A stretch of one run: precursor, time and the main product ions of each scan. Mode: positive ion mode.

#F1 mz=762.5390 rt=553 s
(99.080 69); (101.070 54); (115.075 54); (157.123 70); (175.134 87); (233.176 87);
(246.079 58); (247.833 56); (305.878 42); (363.918 44); (380.254 66); (409.271 65);
(466.297 100); (467.309 78); (467.814 42); (505.341 48); (525.350 58); (563.369 64);
(564.389 46); (612.921 41); (621.422 49); (632.427 43); (641.929 44); (661.445 47);
(679.449 59); (758.521 55); (760.525 59); (760.869 46)

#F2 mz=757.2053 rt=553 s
(87.046 24); (99.081 77); (108.086 27); (115.076 53); (117.090 100); (157.122 53);
(175.132 72); (186.122 28); (215.145 33); (233.177 44); (267.178 44); (273.188 40);
(291.213 23); (305.878 29); (313.199 40); (331.219 25); (363.914 30); (364.246 22);
(380.244 46); (389.250 41); (438.287 59); (447.292 67); (467.291 31); (467.808 35);
(496.327 76); (496.834 24); (505.332 62); (506.345 31); (525.344 37); (554.368 45);
(563.384 46); (583.397 29); (612.927 22); (621.423 57); (679.461 67); (737.502 39)

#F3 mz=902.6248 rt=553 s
(87.044 5); (101.068 5); (117.091 9); (142.953 4); (157.091 4); (164.121 4);
(175.134 5); (214.104 4); (233.170 5); (251.193 4); (256.159 5); (276.162 3);
(301.188 5); (337.103 11); (340.227 4); (341.126 4); (365.139 4); (389.773 5);
(563.378 4); (587.548 4); (677.439 4); (735.535 4); (815.543 6); (816.878 4);
(867.080 5); (867.205 4); (873.578 5); (876.120 4); (898.654 4); (899.118 4);
(899.622 6); (899.700 5); (899.959 4); (900.147 24); (900.661 34); (902.625 100)

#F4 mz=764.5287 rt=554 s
(99.081 5); (117.090 7); (157.121 7); (175.134 6); (206.136 4); (215.147 3);
(233.174 3); (325.219 3); (331.234 4); (389.248 3); (429.279 3); (447.297 5);
(466.298 5); (467.300 5); (496.326 4); (505.336 6); (525.337 4); (563.398 3);
(621.414 4); (679.459 5); (699.477 3); (737.501 5); (756.864 5); (761.866 4);
(762.195 3); (762.519 23); (762.872 19); (763.014 13); (764.529 100)

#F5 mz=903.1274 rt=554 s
(117.089 4); (157.122 2); (175.138 4); (177.824 2); (197.116 3); (233.177 3);
(255.143 2); (331.224 2); (337.113 3); (349.256 2); (365.140 3); (587.549 4);
(621.412 5); (734.533 12); (735.547 4); (736.478 2); (736.515 2); (737.496 4);
(795.537 2); (796.535 2); (796.587 2); (874.106 2); (879.604 3); (891.624 2);
(899.231 2); (899.694 6); (900.146 17); (900.301 2); (900.496 4); (900.546 2);
(900.643 21); (901.155 9); (901.344 2); (901.532 2); (901.622 22); (903.129 100)

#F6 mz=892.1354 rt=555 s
(87.043 22); (99.079 33); (115.075 18); (117.089 100); (137.108 14); (157.116 30);
(175.132 87); (186.125 17); (206.140 19); (215.147 65); (233.178 27); (244.169 48);
(273.187 56); (280.215 16); (302.206 25); (302.708 15); (360.251 22); (389.264 26);
(429.281 16); (447.297 24); (503.317 17); (505.341 24); (563.370 20); (621.419 18);
(650.965 14); (679.456 23); (734.547 20); (737.505 23); (738.506 14); (795.543 26);
(840.890 18); (842.576 16); (853.589 26); (888.611 24); (889.657 22); (892.136 27)

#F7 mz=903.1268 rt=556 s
(87.043 1); (101.095 2); (117.092 2); (233.176 1); (272.179 1); (302.210 1);
(313.205 1); (365.135 1); (387.242 1); (389.252 1); (505.323 2); (506.349 1);
(564.386 1); (587.546 1); (621.413 1); (679.444 1); (734.528 4); (735.474 1);
(735.532 2); (736.545 1); (737.512 1); (738.494 1); (795.541 2); (891.607 1);
(892.141 3); (899.132 2); (899.280 1); (899.649 3); (899.935 1); (900.146 21);
(900.649 16); (901.080 1); (901.149 9); (901.438 1); (901.615 16); (903.128 100)

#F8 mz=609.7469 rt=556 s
(87.044 3); (99.081 3); (101.091 3); (103.076 3); (115.076 3); (117.090 4);
(175.131 4); (186.122 4); (187.091 2); (215.142 6); (233.175 3); (244.165 4);
(248.170 2); (267.177 4); (302.706 3); (322.201 2); (326.085 2); (371.231 4);
(389.248 5); (447.295 3); (467.309 3); (505.330 3); (608.083 4); (609.748 100)

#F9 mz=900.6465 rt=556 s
(81.032 8); (87.041 7); (115.073 9); (117.091 33); (157.121 9); (175.131 21);
(213.110 9); (273.186 11); (337.103 14); (389.254 9); (390.254 7); (447.294 25);
(505.329 15); (546.364 7); (561.368 8); (563.377 14); (564.380 9); (621.418 18);
(622.430 9); (679.467 26); (734.473 9); (734.535 31); (735.524 13); (736.546 7);
(737.509 18); (795.549 17); (796.545 16); (814.532 12); (841.584 15); (853.577 19);
(894.358 8); (897.658 13); (897.894 11); (898.641 8); (899.133 11); (900.648 100)

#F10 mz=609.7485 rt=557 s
(81.027 2); (87.043 2); (117.092 8); (186.123 6); (244.170 4); (247.160 3);
(247.829 6); (247.869 2); (248.168 4); (267.179 3); (273.192 4); (305.868 3);
(306.204 3); (331.217 2); (365.138 2); (371.243 2); (409.262 3); (447.260 2);
(447.293 4); (505.336 4); (563.378 3); (607.411 3); (609.748 100)

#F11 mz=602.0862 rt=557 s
(81.029 43); (99.079 38); (101.071 38); (115.079 76); (117.089 74); (137.108 66);
(157.122 57); (175.133 72); (186.129 98); (195.146 52); (214.137 37); (215.148 100);
(228.816 70); (233.173 86); (244.168 84); (247.828 66); (248.158 64); (267.175 98);
(273.190 50); (302.205 44); (302.707 36); (305.878 34); (306.207 47); (319.186 40);
(331.226 43); (389.242 39); (409.268 82); (409.768 35); (438.289 55); (438.793 45);
(447.278 51); (447.308 60); (505.336 39); (516.846 39); (563.370 64); (600.466 41)

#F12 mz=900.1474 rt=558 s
(87.045 11); (99.082 6); (115.073 8); (117.091 23); (157.119 7); (175.135 16);
(233.177 7); (255.158 7); (291.220 8); (331.212 9); (337.104 6); (389.251 14);
(447.294 17); (503.311 7); (505.331 12); (563.382 24); (564.381 6); (613.420 6);
(621.422 16); (622.424 6); (677.454 9); (679.460 17); (680.463 11); (737.508 19);
(795.544 12); (796.547 10); (841.579 6); (841.936 7); (842.240 8); (853.590 13);
(854.602 8); (895.739 6); (897.662 16); (898.156 8); (900.147 100)

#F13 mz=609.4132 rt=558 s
(81.031 5); (87.045 2); (99.080 2); (115.074 3); (117.092 5); (157.100 2);
(157.122 3); (186.122 5); (215.147 4); (233.173 2); (244.169 2); (247.832 3);
(248.169 2); (267.185 2); (273.183 3); (371.244 3); (389.246 4); (390.259 2);
(409.264 2); (447.292 4); (563.378 3); (564.381 3); (571.387 2); (609.415 100)

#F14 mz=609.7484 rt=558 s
(81.032 2); (81.070 2); (87.045 2); (99.079 2); (117.090 5); (175.133 3);
(186.125 7); (215.145 3); (233.175 4); (244.167 3); (247.832 6); (248.170 5);
(267.175 3); (286.859 4); (291.221 2); (302.218 2); (305.874 2); (331.217 2);
(389.250 3); (409.267 5); (447.293 4); (496.339 2); (505.333 3); (554.384 2);
(563.377 4); (607.776 2); (609.749 100)

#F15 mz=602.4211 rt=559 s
(81.031 91); (99.079 47); (101.093 30); (115.077 25); (117.092 100); (157.105 39);
(157.118 41); (175.132 66); (186.126 56); (215.148 72); (228.822 41); (233.177 42);
(244.163 33); (247.835 75); (248.164 31); (267.178 67); (273.190 45); (274.189 31);
(305.870 36); (331.208 38); (365.134 38); (371.240 35); (380.243 37); (389.253 38);
(409.270 78); (429.281 47); (447.295 53); (466.302 36); (467.302 34); (486.822 27);
(503.319 26); (505.333 80); (524.343 27); (525.355 37); (563.380 36); (599.396 48)

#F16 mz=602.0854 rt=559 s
(81.032 23); (108.086 17); (115.076 36); (117.091 50); (157.118 48); (166.129 20);
(175.133 52); (186.124 20); (215.148 25); (228.817 28); (233.171 30); (244.169 28);
(247.829 53); (248.162 32); (267.178 23); (273.183 48); (302.208 22); (305.872 34);
(313.203 20); (331.205 30); (331.234 42); (380.252 50); (389.253 38); (409.264 55);
(429.278 21); (438.282 24); (438.788 19); (445.276 17); (447.291 100); (448.294 17);
(487.314 20); (496.335 35); (505.331 53); (506.335 27); (563.371 31); (599.404 22)

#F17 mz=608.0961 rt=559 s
(99.078 17); (115.079 19); (117.090 52); (157.108 20); (186.124 100); (215.144 35);
(233.171 19); (244.168 24); (247.833 54); (267.176 25); (273.182 19); (286.862 19);
(305.869 28); (306.205 29); (313.702 18); (325.233 19); (325.886 19); (342.225 19);
(371.228 17); (380.251 28); (389.253 29); (429.282 24); (447.293 63); (467.317 29);
(467.809 19); (503.332 22); (505.334 63); (554.372 21); (563.372 53)

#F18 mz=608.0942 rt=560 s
(81.031 39); (100.084 21); (117.090 100); (157.111 35); (175.136 32); (186.125 47);
(215.142 48); (244.160 31); (247.832 49); (248.165 44); (267.173 28); (286.858 35);
(302.211 76); (325.224 31); (344.899 32); (371.243 29); (380.247 37); (387.230 31);
(389.249 38); (438.284 27); (447.288 47); (505.334 29); (525.862 28); (563.374 75);
(564.380 22); (603.408 37)

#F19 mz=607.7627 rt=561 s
(81.031 42); (87.044 33); (99.079 39); (115.076 48); (117.091 80); (175.133 48);
(186.120 97); (233.177 54); (244.158 39); (247.832 85); (248.163 51); (267.173 39);
(273.169 42); (302.208 49); (305.872 41); (306.206 63); (380.247 33); (389.252 78);
(438.288 64); (438.775 33); (447.286 100); (448.299 45); (467.308 58); (505.332 99);
(563.372 52); (564.386 39); (604.408 34)

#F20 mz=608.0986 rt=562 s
(87.044 32); (99.079 37); (101.094 34); (115.074 29); (117.092 95); (157.104 29);
(175.132 50); (186.123 69); (228.822 31); (233.172 43); (244.166 73); (247.829 71);
(248.166 47); (267.177 100); (273.188 58); (305.881 50); (306.210 41); (325.221 57);
(363.916 31); (380.244 33); (389.251 80); (409.270 63); (438.285 59); (438.800 30);
(447.298 90); (467.812 42); (505.336 94); (561.367 30); (563.383 58); (564.386 36);
(604.415 40)

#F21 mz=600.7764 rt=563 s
(81.030 65); (99.080 63); (117.091 80); (157.100 26); (157.123 33); (166.129 31);
(175.137 57); (186.123 60); (215.146 31); (228.822 27); (233.174 33); (244.167 100);
(247.836 44); (248.165 31); (267.179 50); (273.187 29); (302.211 51); (313.199 49);
(351.230 47); (371.230 36); (380.243 53); (389.252 54); (390.259 23); (409.266 41);
(409.767 37); (438.288 89); (445.278 35); (447.293 53); (448.291 36); (467.313 49);
(496.329 48); (496.832 40); (505.338 59); (545.366 33); (563.377 35); (564.392 23)

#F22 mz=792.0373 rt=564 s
(87.044 20); (99.079 11); (108.089 7); (117.088 11); (123.087 7); (157.123 12);
(169.086 7); (175.126 10); (177.119 16); (186.097 7); (190.905 15); (264.173 9);
(270.191 8); (281.203 10); (322.210 12); (337.108 8); (445.239 12); (446.234 8);
(488.287 8); (489.292 10); (623.089 8); (748.494 15); (768.531 15); (769.536 12);
(769.606 11); (775.624 8); (780.536 12); (788.067 9); (788.536 9); (788.571 8);
(789.050 12); (789.554 23); (789.913 10); (790.062 10); (790.488 12); (792.034 100)

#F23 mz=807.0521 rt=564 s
(81.032 14); (87.045 28); (117.091 25); (157.119 9); (166.127 15); (203.125 13);
(213.115 11); (215.149 19); (229.138 9); (264.181 18); (265.849 9); (275.954 9);
(290.725 10); (305.262 10); (371.257 13); (418.020 10); (445.234 9); (447.298 10);
(466.295 13); (471.327 10); (485.359 11); (600.901 10); (661.439 12); (727.482 11);
(765.555 9); (796.081 12); (802.869 11); (803.625 23); (803.885 11); (804.062 16);
(804.093 22); (804.533 9); (804.578 42); (805.102 17); (805.531 60); (807.059 100)

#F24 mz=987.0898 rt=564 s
(337.105 6); (902.110 7); (902.535 5); (902.625 100); (902.827 4); (903.127 97);
(903.628 56); (904.127 15); (904.632 9)

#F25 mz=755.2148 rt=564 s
(81.032 46); (99.079 27); (117.090 44); (157.121 29); (175.134 74); (186.123 48);
(215.149 51); (227.200 24); (233.175 30); (244.168 31); (247.829 46); (273.191 46);
(305.872 38); (325.218 33); (344.897 26); (351.228 52); (363.919 27); (380.251 41);
(380.747 29); (389.254 56); (409.284 36); (438.287 73); (447.291 65); (467.308 76);
(467.808 27); (496.328 72); (496.828 44); (505.332 59); (516.345 23); (525.352 100);
(525.847 24); (583.390 32); (603.408 26); (679.465 46); (680.467 38); (737.508 42)

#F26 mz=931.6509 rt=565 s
(81.030 4); (87.044 5); (225.161 4); (337.109 8); (345.195 4); (362.264 4);
(371.231 5); (387.355 4); (407.297 4); (421.960 4); (445.275 5); (475.310 4);
(484.329 5); (500.674 4); (560.977 4); (563.381 5); (568.381 6); (641.451 5);
(679.454 6); (728.427 4); (737.511 7); (791.542 4); (806.998 4); (807.544 4);
(844.553 5); (880.277 6); (890.760 4); (911.615 6); (927.663 5); (928.168 6);
(928.625 4); (928.680 10); (929.174 19); (929.672 20); (930.086 4); (931.648 100)

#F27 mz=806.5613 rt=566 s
(87.053 6); (117.093 5); (200.122 4); (229.143 6); (232.106 5); (233.176 8);
(259.850 5); (273.197 4); (293.198 4); (302.201 4); (313.194 4); (321.238 4);
(331.215 4); (337.109 9); (380.238 4); (391.249 5); (466.299 6); (483.351 5);
(485.359 5); (496.334 5); (636.977 5); (637.511 4); (661.381 4); (725.675 5);
(727.989 4); (765.511 5); (780.464 5); (793.529 6); (802.228 4); (802.616 12);
(803.218 4); (803.627 9); (804.039 6); (804.090 14); (804.582 28); (806.554 100)

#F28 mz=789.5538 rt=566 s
(81.034 18); (83.085 17); (99.081 37); (108.085 20); (117.089 34); (123.087 16);
(157.116 21); (235.168 21); (261.171 17); (261.706 26); (264.186 24); (278.150 17);
(296.159 15); (305.018 16); (337.107 34); (439.519 16); (445.237 45); (446.228 15);
(488.279 47); (602.400 20); (689.865 17); (723.142 23); (747.496 46); (764.542 24);
(764.838 17); (768.536 55); (769.035 39); (775.592 15); (785.516 99); (785.944 17);
(786.015 73); (786.536 100); (787.052 54); (787.425 18); (787.575 65); (789.557 82)

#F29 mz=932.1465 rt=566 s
(87.044 2); (115.073 3); (117.092 3); (118.091 3); (157.102 2); (175.135 2);
(203.140 2); (233.179 6); (313.198 2); (331.729 2); (337.108 3); (430.273 2);
(447.287 3); (505.339 3); (525.355 3); (621.420 2); (679.457 5); (680.479 3);
(737.494 4); (795.574 2); (835.596 2); (845.067 2); (853.600 4); (880.288 4);
(880.602 6); (903.134 2); (911.613 2); (922.396 2); (928.146 3); (928.649 6);
(929.173 17); (929.668 17); (930.082 5); (930.178 12); (930.638 26); (932.150 100)

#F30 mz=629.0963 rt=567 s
(81.031 6); (87.045 6); (115.073 5); (117.090 16); (146.936 4); (175.134 17);
(190.907 7); (247.830 8); (267.183 3); (286.857 4); (302.212 3); (305.872 7);
(313.157 4); (370.921 3); (421.959 4); (438.227 4); (447.299 4); (467.319 4);
(552.568 5); (553.368 5); (604.364 3); (621.417 6); (627.130 7); (629.096 100)

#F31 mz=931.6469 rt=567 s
(117.091 5); (157.121 3); (175.133 5); (213.058 2); (244.164 2); (329.195 3);
(331.208 2); (331.232 2); (389.257 3); (447.289 3); (505.336 5); (561.375 2);
(563.366 2); (601.454 2); (619.406 2); (621.419 4); (679.461 5); (719.505 2);
(735.468 2); (737.512 3); (795.540 3); (851.571 2); (853.586 2); (854.598 2);
(880.275 2); (880.609 4); (911.610 3); (920.676 2); (927.618 2); (928.148 4);
(928.654 6); (929.163 17); (929.401 2); (929.600 3); (929.668 15); (931.650 100)

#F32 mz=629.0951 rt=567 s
(99.079 8); (115.077 4); (117.092 20); (175.133 7); (215.141 4); (225.150 4);
(233.178 5); (244.173 4); (247.828 14); (273.182 7); (302.705 5); (313.205 4);
(325.226 4); (363.909 8); (380.241 7); (447.288 12); (505.343 6); (554.373 5);
(563.369 5); (564.380 6); (587.070 4); (622.098 4); (622.423 7); (625.907 5);
(626.762 6); (627.291 4); (629.098 100)

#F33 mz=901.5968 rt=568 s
(81.031 3); (87.043 13); (115.075 4); (117.092 2); (145.085 3); (173.119 2);
(203.128 3); (258.166 2); (287.186 2); (299.148 2); (302.209 2); (313.194 3);
(337.105 3); (389.251 2); (515.315 2); (564.382 2); (587.548 3); (621.422 3);
(737.507 3); (796.540 2); (815.041 2); (841.612 3); (841.903 3); (842.251 5);
(842.571 2); (849.577 2); (850.058 2); (850.572 3); (878.594 15); (879.089 8);
(879.577 4); (880.077 2); (899.029 2); (899.122 25); (899.621 31); (901.600 100)

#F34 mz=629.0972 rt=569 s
(81.032 3); (87.045 3); (99.080 4); (108.086 2); (115.075 2); (117.089 5);
(175.135 4); (186.124 7); (190.908 2); (215.147 4); (233.176 3); (244.166 3);
(247.829 4); (248.167 2); (267.178 4); (302.212 2); (305.872 3); (331.226 2);
(380.247 4); (383.260 2); (409.269 2); (438.282 2); (447.291 2); (467.305 3);
(505.338 3); (563.379 2); (621.419 4); (622.416 2); (626.419 2); (626.456 3);
(627.454 3); (629.096 100)

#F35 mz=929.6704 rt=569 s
(81.032 11); (87.045 10); (117.090 21); (157.103 13); (157.125 12); (175.137 24);
(233.176 13); (313.194 8); (331.236 10); (389.260 19); (429.288 8); (445.279 15);
(447.293 29); (503.320 9); (505.336 35); (545.357 8); (563.380 27); (564.380 11);
(619.400 11); (621.416 27); (622.423 17); (678.440 8); (679.462 17); (680.463 20);
(737.504 36); (777.536 8); (795.544 22); (796.552 11); (853.585 18); (911.623 12);
(920.671 8); (927.207 20); (927.622 8); (927.799 12); (928.162 15); (929.673 100)

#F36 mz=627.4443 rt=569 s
(81.031 49); (99.080 39); (115.075 36); (117.092 82); (175.135 42); (186.123 100);
(190.905 39); (215.145 66); (233.174 37); (244.161 36); (248.164 47); (267.176 72);
(273.696 41); (302.205 46); (313.196 35); (363.918 33); (389.242 46); (409.264 53);
(409.779 32); (447.291 51); (467.316 43); (496.826 44); (503.322 45); (505.332 54);
(561.372 36); (563.378 68); (621.427 90); (627.443 44)

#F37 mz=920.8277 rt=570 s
(81.046 33); (87.061 34); (99.099 34); (101.115 43); (115.097 35); (117.112 90);
(157.153 33); (159.166 23); (175.167 100); (186.162 34); (215.189 49); (233.218 69);
(244.213 65); (272.229 22); (273.240 89); (302.265 69); (331.291 43); (360.320 32);
(389.338 40); (418.377 28); (447.387 35); (505.435 52); (563.483 33); (619.520 24);
(621.544 41); (679.592 39); (737.642 32); (790.141 23); (795.699 46); (853.755 23);
(911.803 32); (916.797 83); (917.306 94); (917.801 63); (918.299 26); (920.829 25)

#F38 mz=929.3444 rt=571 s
(99.100 11); (101.115 6); (115.100 6); (117.114 20); (157.151 17); (175.165 13);
(233.220 8); (291.274 8); (337.169 7); (371.308 6); (387.307 7); (389.327 13);
(447.377 18); (505.437 17); (545.463 6); (563.486 27); (564.495 7); (621.534 24);
(622.542 11); (679.589 20); (680.599 13); (737.644 29); (738.658 12); (739.638 7);
(793.677 7); (795.694 25); (853.742 20); (854.756 10); (911.807 12); (925.828 6);
(926.868 10); (927.364 13); (929.345 100)

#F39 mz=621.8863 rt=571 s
(81.045 79); (99.098 32); (117.112 79); (157.136 30); (166.160 18); (175.164 45);
(186.160 48); (215.185 42); (233.215 35); (244.213 35); (247.874 57); (248.212 31);
(267.231 34); (273.242 33); (302.265 38); (305.931 34); (313.259 26); (331.287 18);
(389.326 27); (409.343 51); (438.375 54); (438.885 18); (447.376 64); (467.396 26);
(487.419 21); (496.419 23); (503.416 18); (505.429 49); (525.453 27); (563.485 35);
(603.529 18); (618.532 24); (618.868 42); (619.199 25); (619.488 100); (619.545 47)

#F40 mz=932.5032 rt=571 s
(99.118 1); (117.134 1); (175.199 1); (233.262 1); (302.318 1); (331.343 1);
(389.410 1); (447.466 2); (505.531 1); (563.592 2); (564.595 1); (621.654 2);
(622.656 1); (679.723 2); (680.727 1); (737.779 2); (738.782 1); (795.852 2);
(853.917 2); (911.974 1); (921.504 1); (928.518 1); (929.027 1); (929.522 15);
(930.025 17); (930.525 11); (930.995 10); (932.503 100)

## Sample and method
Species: Homo sapiens
Mass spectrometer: maXis
Run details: material: feces
Study: Danone fermentation study
